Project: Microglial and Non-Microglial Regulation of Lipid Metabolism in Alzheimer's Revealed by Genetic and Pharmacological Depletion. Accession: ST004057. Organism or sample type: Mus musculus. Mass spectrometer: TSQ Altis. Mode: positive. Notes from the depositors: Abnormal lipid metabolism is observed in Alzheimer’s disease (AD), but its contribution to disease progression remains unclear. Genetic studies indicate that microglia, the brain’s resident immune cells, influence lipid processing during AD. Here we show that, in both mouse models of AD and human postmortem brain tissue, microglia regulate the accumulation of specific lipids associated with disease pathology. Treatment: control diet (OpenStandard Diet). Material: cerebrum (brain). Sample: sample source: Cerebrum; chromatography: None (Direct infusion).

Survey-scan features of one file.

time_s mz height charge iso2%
19 312.1 1.4e4 - -
19 533.9 1.2e4 - -
19 151.0 1.2e4 - -
19 336.2 1.1e4 - -
19 568.7 1.1e4 - -
19 154.1 6.2e3 - -
19 203.7 4.7e3 - -
20 273.1 1.3e5 - -
20 482.4 1.2e4 - -
20 479.6 1.2e4 - -
21 269.1 4.3e4 - -
21 405.1 2.7e4 - -
21 591.2 2.2e4 - -
21 581.1 2.0e4 - -
21 514.1 1.8e4 - -
21 458.2 1.7e4 - -
21 394.2 1.6e4 - -
21 587.7 1.4e4 - -
21 160.2 9.2e3 - -
21 416.6 9.1e3 - -
21 456.8 6.7e3 - -
22 431.6 1.9e4 - -
22 432.4 1.7e4 - -
22 206.0 1.6e4 - -
22 434.0 1.5e4 - -
22 387.4 1.5e4 - -
22 478.7 1.4e4 - -
22 533.5 1.2e4 - -
22 518.5 1.2e4 - -
22 508.3 8.2e3 - -
23 353.1 4.2e4 - -
23 583.5 2.8e4 - -
23 582.9 2.7e4 - -
23 396.9 1.2e4 - -
23 461.6 1.1e4 - -
23 481.9 9.3e3 - -
23 437.1 4.9e4 - -
23 548.3 3.9e4 - -
23 448.3 3.2e4 - -
23 549.2 2.8e4 - -
23 438.1 2.3e4 - -
23 549.9 2.2e4 - -
23 435.3 2.1e4 - -
23 439.0 2.0e4 - -
23 316.2 1.8e4 - -
23 440.2 1.6e4 1 -
23 446.8 1.5e4 - -
23 423.8 1.1e4 - -
23 480.6 1.0e4 - -
24 436.1 1.4e4 - -
24 176.0 1.1e4 - -
24 581.5 8.2e3 - -
24 355.8 5.8e3 - -
25 284.1 3.8e4 - -
25 516.3 2.0e4 - -
25 445.3 1.7e4 - -
25 497.6 1.5e4 - -
25 238.0 9.9e3 - -
25 270.6 9.3e3 - -
25 368.3 8.6e3 - -
25 496.7 6.4e3 - -
26 291.1 4.0e4 - -
26 564.4 2.0e4 - -
26 190.1 7.5e3 - -
27 560.5 9.7e3 - -
28 294.0 9.4e3 - -
28 492.2 7.5e3 - -
29 397.1 6.9e4 - -
29 392.0 4.6e4 - -
29 398.1 3.0e4 - -
29 520.3 2.5e4 - -
29 396.2 2.5e4 - -
29 314.3 1.1e4 - -
29 198.0 9.7e3 - -
